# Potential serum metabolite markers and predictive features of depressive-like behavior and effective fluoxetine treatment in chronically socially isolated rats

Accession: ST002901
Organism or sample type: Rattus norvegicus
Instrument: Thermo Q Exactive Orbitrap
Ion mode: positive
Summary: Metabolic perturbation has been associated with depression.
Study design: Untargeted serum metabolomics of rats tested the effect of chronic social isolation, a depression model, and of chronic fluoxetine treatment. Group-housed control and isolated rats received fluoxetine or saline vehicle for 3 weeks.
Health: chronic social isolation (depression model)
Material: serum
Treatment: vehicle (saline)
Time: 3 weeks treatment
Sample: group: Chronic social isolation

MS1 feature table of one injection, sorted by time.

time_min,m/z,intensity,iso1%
4.75,251.0323,4.4e4,-
4.75,215.9955,4.3e4,-
4.75,159.1238,3.4e4,-
4.75,79.9897,2.6e4,-
4.75,194.0922,2.3e4,-
4.75,197.0684,2.1e4,-
4.75,404.3355,2.0e4,-
4.81,306.2630,1.2e6,19
4.81,202.2162,7.4e5,-
4.81,121.0394,5.5e5,-
4.81,184.0965,2.1e5,-
4.81,297.1007,2.1e5,13
4.81,245.0913,1.2e5,18
4.81,61.0405,8.5e4,-
4.81,209.0723,8.0e4,-
4.81,140.0472,7.3e4,-
4.81,331.2117,6.8e4,-
4.81,232.2263,6.3e4,-
4.81,296.1419,4.5e4,-
4.81,83.0813,4.5e4,-
4.81,190.1336,3.8e4,-
4.81,81.0421,3.6e4,-
4.81,145.0686,2.4e4,-
4.81,141.0098,2.1e4,-
4.81,80.0368,2.0e4,-
4.81,196.0964,1.7e4,-
4.86,240.1143,7.5e5,17
4.86,137.0456,2.3e5,-
4.86,191.0811,2.2e5,-
4.86,372.3464,1.3e5,-
4.86,199.1438,6.4e4,-
4.86,152.0496,4.4e4,-
4.86,257.9798,3.2e4,-
4.86,316.2837,2.3e4,-
4.91,216.2318,1.2e5,-
4.91,308.1166,9.7e4,-
4.91,200.2005,7.8e4,-
4.91,176.1643,6.0e4,-
4.91,260.2215,2.2e4,-
4.97,225.1229,3.3e5,11
4.97,280.1536,1.4e5,-
4.97,243.1334,1.2e5,-
4.97,585.2698,1.1e5,41
4.97,346.2581,9.5e4,-
4.97,125.1072,7.0e4,-
4.97,233.0740,5.7e4,-
4.97,81.0472,5.1e4,-
4.97,137.0587,5.1e4,-
4.97,168.1228,3.3e4,-
4.97,296.1154,3.3e4,-
4.97,122.0598,3.1e4,-
4.97,133.0632,3.1e4,-
4.97,83.0747,2.7e4,-
4.97,134.0708,2.1e4,-
4.97,422.0964,2.0e4,-
4.97,391.2835,1.8e4,-
5.02,334.2943,1.2e6,19
5.02,177.0391,7.9e5,6
5.02,219.1740,7.5e5,15
5.02,194.0657,7.2e5,6
5.02,88.0391,6.2e5,-
5.02,168.0652,4.0e5,11
5.02,325.0846,3.6e5,13
5.02,291.0485,1.7e5,-
5.02,170.1172,1.6e5,9
5.02,129.0181,1.6e5,-
5.02,199.0211,1.3e5,-
5.02,340.2507,9.6e4,-
5.02,564.0638,9.5e4,-
5.02,149.1072,8.2e4,-
5.02,250.0375,7.8e4,-
5.02,180.1017,7.4e4,-
5.02,141.0181,7.0e4,-
5.02,296.0040,4.1e4,-
5.02,274.0222,4.0e4,-
5.02,423.2740,3.9e4,-
5.02,136.1119,3.6e4,-
5.02,265.1106,3.6e4,-
5.02,111.0075,3.5e4,-
5.02,192.0766,2.9e4,-
5.02,442.2790,2.8e4,-
5.02,145.9790,2.4e4,-
5.02,226.0895,2.4e4,-
5.02,183.0916,2.3e4,-
5.08,104.1068,1.3e6,-
5.08,204.1381,5.3e5,14
5.08,150.0548,4.0e5,-
5.08,283.1105,4.0e5,-
5.08,342.3359,3.9e5,-
5.08,366.3360,2.0e5,23
5.08,173.0959,1.3e5,-
5.08,118.1225,1.1e5,-
5.08,244.2630,9.6e4,-
5.08,368.3516,8.8e4,-
5.08,328.3202,7.4e4,-
5.08,156.1381,6.5e4,-
5.08,180.1380,5.6e4,-
5.08,95.0126,5.0e4,-
5.08,113.0232,4.1e4,-
5.08,240.1952,3.9e4,-
5.08,110.0599,3.9e4,-
5.08,129.1384,3.1e4,-
5.08,458.2011,3.0e4,-
5.08,123.0804,2.8e4,-
5.08,298.3462,2.4e4,-
5.08,144.1745,1.9e4,-
5.08,129.0696,1.7e4,-
5.14,174.1851,8.0e5,-
5.14,231.0972,9.2e4,-
5.14,347.0665,7.0e4,-
5.14,537.1338,6.3e4,-
5.14,450.3777,5.4e4,-
5.14,332.2789,3.9e4,-
5.14,572.3419,3.1e4,-
5.14,208.0712,3.1e4,-
5.14,319.1381,3.0e4,-
5.14,294.2267,2.4e4,-
5.14,236.0931,2.1e4,-
5.19,130.0498,1.5e6,5
5.19,229.1179,9.2e5,11
5.19,129.0657,4.1e5,-
5.19,172.0602,2.5e5,7
5.19,214.1798,1.8e5,-
5.19,247.0920,1.7e5,-
5.19,120.0443,1.4e5,-
5.19,187.1075,9.0e4,-
5.19,288.2527,7.6e4,-
5.19,269.0739,7.1e4,-
5.19,115.0501,6.6e4,-
5.19,202.1434,5.9e4,-
5.19,285.2893,4.5e4,-
5.19,412.1626,4.2e4,-
5.19,147.0762,4.1e4,-
5.19,427.1161,3.9e4,-
5.19,227.0427,3.7e4,-
5.19,211.1076,2.9e4,-
5.19,628.5361,1.7e4,-
5.24,211.0686,1.0e6,9
5.24,247.1283,5.1e5,10
5.24,171.0762,3.6e5,9
5.24,253.1177,3.0e5,12
5.24,269.1103,2.3e5,10
5.24,148.1119,1.5e5,-
5.24,267.0970,1.5e5,-
5.24,271.1283,1.2e5,-
5.24,350.2892,1.2e5,-
5.24,228.1954,8.8e4,-
5.24,560.4298,7.1e4,53
5.24,184.0602,5.5e4,-
5.24,384.3462,4.7e4,-
5.24,169.0969,3.8e4,-
5.24,186.1488,3.3e4,-
5.24,170.0810,3.3e4,-
5.24,526.2634,2.7e4,-
5.24,220.0999,2.7e4,-
5.24,289.0786,2.6e4,-
5.24,85.0395,2.6e4,-
5.24,143.0813,2.5e4,-
5.24,233.0504,2.3e4,-
5.24,216.1226,2.1e4,-
5.24,284.1310,2.0e4,-
5.24,166.0495,1.7e4,-
5.30,377.1447,1.0e6,18
5.30,98.0599,2.8e5,-
5.30,137.1072,2.0e5,10
5.30,124.1119,1.8e5,-
5.30,188.1279,1.2e5,-
5.30,318.2268,1.1e5,-
5.30,138.0912,1.1e5,-
5.30,395.1441,1.1e5,26
5.30,142.1225,4.6e4,-
5.30,338.3408,3.6e4,-
5.30,124.0967,3.4e4,-
5.30,238.1114,3.4e4,-
5.30,252.1071,2.1e4,-
5.36,156.0652,4.2e4,-
5.36,86.0234,2.9e4,-
5.36,89.0708,2.4e4,-
5.36,115.0752,1.8e4,-
5.41,183.0683,5.1e5,6
5.41,125.0150,2.9e5,-
5.41,158.1173,2.1e5,-
5.41,399.1260,9.1e4,-
5.41,100.0391,4.6e4,-
5.41,165.0577,4.3e4,-
5.41,172.0424,3.6e4,-
5.41,142.0861,2.5e4,-
5.41,293.1310,2.0e4,-
5.41,230.0455,1.8e4,-
5.41,96.0442,1.8e4,-
5.47,512.4664,4.4e5,31
5.47,378.3203,2.0e5,24
5.47,234.2058,2.0e5,-
5.47,317.9704,1.7e5,-
5.47,267.0580,1.4e5,-
5.47,315.9727,1.3e5,-
5.47,208.0640,1.2e5,-
5.47,538.4820,1.1e5,-
5.47,582.2895,9.2e4,-
5.47,254.1106,8.6e4,-
5.47,160.1329,6.6e4,-
5.47,230.0114,4.9e4,-
5.47,196.1692,4.5e4,-
5.47,162.0758,4.5e4,-
5.47,319.9678,4.1e4,-
5.47,146.0809,2.9e4,-
5.47,207.1124,2.8e4,-
5.47,191.0447,2.7e4,-
5.47,126.0339,2.5e4,-
5.47,182.0810,2.4e4,-
5.47,121.1010,1.8e4,-
5.47,100.0721,1.8e4,-
5.47,852.5554,1.7e4,-
5.47,887.5597,1.7e4,-
5.53,113.0344,1.5e6,4
5.53,232.1287,9.2e5,8
5.53,245.0762,8.3e5,9
5.53,281.1060,3.8e5,12
5.53,329.1269,3.7e5,15
5.53,215.1023,3.1e5,-
5.53,489.1452,2.6e5,18
5.53,510.4508,2.4e5,-
5.53,200.1641,2.4e5,-
5.53,180.0651,2.3e5,11
5.53,394.1698,2.3e5,-
5.53,246.2421,2.0e5,-
5.53,225.0059,1.8e5,-
5.53,145.0493,1.5e5,-
5.53,173.0918,1.3e5,-
5.53,242.0321,1.3e5,-
5.53,550.3915,9.7e4,34
5.53,127.0864,9.0e4,-
5.53,256.1093,9.0e4,-
5.53,293.1123,7.8e4,-
5.53,257.1124,5.2e4,-
5.53,262.1028,5.1e4,-
5.53,511.1277,5.1e4,-
5.53,165.0907,4.5e4,-
5.53,154.0608,4.1e4,-
5.53,139.0863,4.1e4,-
5.53,206.0843,4.1e4,-
5.53,258.2058,3.7e4,-
5.53,213.1231,3.0e4,-
5.53,197.0918,2.1e4,-
5.53,158.1537,2.1e4,-
5.53,306.0996,2.0e4,-
5.58,585.2693,2.8e5,35
5.58,294.1265,1.7e5,-
5.58,484.4351,1.1e5,32
5.58,278.2319,1.1e5,-
5.58,320.0346,6.9e4,-
5.58,182.0480,4.8e4,-
5.58,184.0366,4.3e4,-
5.58,604.2729,2.6e4,-
5.58,144.9878,1.7e4,-
5.64,162.0547,7.4e5,10
5.64,126.0218,6.5e4,-
5.64,476.3725,5.7e4,-
5.70,111.0915,6.0e5,-
5.70,60.0446,5.9e5,-
5.70,454.3882,4.0e5,36
5.70,233.1127,3.2e5,-
5.70,456.4039,2.4e5,-
5.70,450.3572,1.7e5,39
5.70,416.1096,9.3e4,-
5.70,263.9932,5.8e4,-
5.70,342.2627,4.9e4,-
5.70,151.0960,4.2e4,-
5.70,263.0869,4.2e4,-
5.70,677.3443,4.1e4,-
5.70,440.3724,3.9e4,-
5.70,418.1064,3.1e4,-
5.70,474.3567,2.9e4,-
5.70,126.0547,2.8e4,-
5.70,119.0602,2.1e4,-
5.70,768.5501,2.1e4,-
5.75,187.0862,7.4e5,-
5.75,533.3245,5.2e5,32
5.75,452.3724,3.5e5,35
5.75,147.0631,3.5e5,-
5.75,210.0757,2.0e5,-
5.75,123.0914,1.8e5,-
5.75,310.1299,1.3e5,-
5.75,164.0835,1.2e5,-
5.75,516.2977,1.2e5,30
5.75,480.2764,1.1e5,-
5.75,442.3879,9.6e4,-
5.75,446.3250,7.1e4,-
5.75,498.2872,6.7e4,-
5.75,152.1067,6.1e4,-
5.75,134.0269,5.9e4,-
5.75,135.0914,5.1e4,-
5.75,538.2792,3.8e4,-
5.75,132.0805,2.7e4,-
5.75,169.1332,2.5e4,-
5.75,248.1485,2.5e4,-
5.81,191.0771,7.3e5,-
5.81,182.1536,5.5e5,13
5.81,213.0589,2.5e5,-
5.81,208.0966,5.6e4,-
5.81,162.0910,4.2e4,-
5.87,414.3565,5.6e5,23
5.87,338.1652,3.6e5,-
5.87,127.0499,2.4e5,-
5.87,412.3413,1.6e5,-
5.87,350.1199,1.0e5,-
5.87,348.3097,4.0e4,-
5.87,136.0212,3.1e4,-
5.92,102.0660,1.2e6,4
5.92,531.3082,7.1e5,32
5.92,514.2818,5.6e5,28
5.92,422.3246,2.1e5,32
5.92,300.2887,2.1e5,-
5.92,496.2704,1.0e5,-
5.92,85.0273,6.7e4,-
5.92,85.0254,3.8e4,-
5.92,201.1674,3.2e4,-
5.92,223.1438,3.2e4,-
5.98,181.0789,8.5e5,-
5.98,505.1920,5.6e5,-
5.98,63.2739,5.5e5,-
5.98,396.3095,5.2e5,-
5.98,120.0805,5.0e5,11
5.98,118.0648,3.2e5,-
5.98,164.0524,3.2e5,-
5.98,122.0961,3.0e5,-
5.98,67.0416,2.9e5,-
5.98,132.0679,2.7e5,-
5.98,171.0912,2.7e5,-
5.98,235.0891,2.6e5,-
5.98,394.2935,2.3e5,28
5.98,165.0466,1.5e5,-
5.98,130.0648,1.5e5,-
5.98,455.2662,1.1e5,-
5.98,256.2263,6.5e4,-
5.98,133.0750,6.1e4,-
5.98,77.0376,5.6e4,-
5.98,106.0524,5.1e4,-
5.98,267.1709,5.0e4,-
5.98,230.2110,4.5e4,-
5.98,109.0713,3.2e4,-
6.03,190.0494,9.2e5,14
6.03,492.1847,7.7e5,-
6.03,386.3250,6.3e5,25
6.03,271.0913,5.7e5,-
6.03,130.0496,4.4e5,-
6.03,118.1223,3.7e5,-
6.03,253.1177,2.5e5,-
6.03,284.3303,1.6e5,-
6.03,154.1221,1.3e5,-
6.03,185.0704,1.2e5,-
6.03,368.3517,1.2e5,-
6.03,146.1171,8.5e4,-
6.03,367.3386,6.5e4,-
6.03,82.0416,6.2e4,-
6.03,121.0874,5.7e4,-
6.03,239.1483,5.1e4,-
6.03,384.3095,4.8e4,-
6.03,141.0655,4.2e4,-
6.03,96.0572,4.0e4,-
6.03,222.1486,3.8e4,-
6.03,356.3511,3.6e4,-
6.03,97.0394,3.5e4,-
6.03,114.0547,3.4e4,-
6.03,196.1326,3.3e4,-
6.03,326.3770,3.1e4,-
6.03,131.1621,2.4e4,-
6.09,132.1016,1.5e6,-
6.09,368.2783,1.1e6,28
6.09,84.0572,8.0e5,-
6.09,219.1737,7.5e5,17
6.09,272.2574,6.7e5,-
6.09,86.0961,3.9e5,-
6.09,174.1120,3.5e5,-
6.09,303.0699,3.3e5,-
6.09,427.1154,2.3e5,-
6.09,184.0599,2.2e5,-
6.09,127.0386,1.8e5,-
6.09,230.1381,1.2e5,-
6.09,202.0706,7.2e4,-
6.09,156.0652,6.9e4,-
6.09,73.5372,6.5e4,-
6.09,238.0741,5.2e4,-
6.09,82.0525,4.9e4,-
6.09,100.1118,4.8e4,-
6.09,93.0446,3.4e4,-
6.09,125.0707,3.0e4,-
6.09,214.1433,2.5e4,-
6.14,146.9799,1.1e6,-
6.14,301.1708,9.9e5,7
6.14,116.0703,7.2e5,9
6.14,276.1433,7.0e5,13
6.14,88.0391,5.6e5,-
6.14,74.0963,5.5e5,-
6.14,316.1355,5.1e5,12
6.14,358.2939,5.0e5,-
6.14,128.1067,3.6e5,-
6.14,458.1673,3.3e5,-
6.14,167.1175,1.9e5,-
6.14,195.1224,1.8e5,-
